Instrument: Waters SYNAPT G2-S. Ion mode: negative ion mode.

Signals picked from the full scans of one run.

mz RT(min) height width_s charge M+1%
728.725 11.46 5.7e2 28 - -
134.061 11.46 4.0e2 45 - -
839.686 11.46 3.7e2 61 - -
547.078 11.46 2.8e2 45 - -
829.677 11.46 2.6e2 40 - -
141.924 11.54 3.4e2 48 - -
780.741 11.54 2.7e2 40 - -
129.937 11.54 2.1e2 45 - -
395.129 11.60 7.9e2 90 - -
742.695 11.60 7.6e2 138 - -
685.741 11.60 3.4e2 105 - -
550.765 11.60 3.0e2 48 - -
463.115 11.60 2.8e2 45 - -
185.006 11.60 2.6e2 45 - -
620.750 11.60 2.6e2 24 - -
702.711 11.68 6.1e2 122 - -
815.704 11.68 3.2e2 65 - -
798.712 11.68 3.0e2 28 - -
157.931 11.68 1.8e2 28 - -
464.799 11.74 8.1e2 158 - -
838.693 11.74 6.5e2 32 - -
270.879 11.74 5.5e2 106 - -
466.800 11.74 3.5e2 142 - -
440.798 11.74 2.7e2 137 - -
323.169 11.74 2.4e2 21 - -
772.708 11.74 2.1e2 28 - -
196.024 11.74 1.9e2 48 - -
728.720 11.82 7.6e2 170 - -
321.210 11.82 7.2e2 68 - -
674.707 11.82 6.1e2 137 - -
840.684 11.82 4.1e2 207 - -
716.689 11.82 4.0e2 97 - -
198.945 11.82 3.1e2 64 - -
637.822 11.82 2.9e2 129 - -
849.697 11.82 2.7e2 28 - -
824.685 11.82 2.6e2 28 - -
762.669 11.82 2.4e2 28 - -
782.723 11.82 1.8e2 25 - -
181.977 11.82 1.7e2 37 - -
814.731 11.82 1.6e2 28 - -
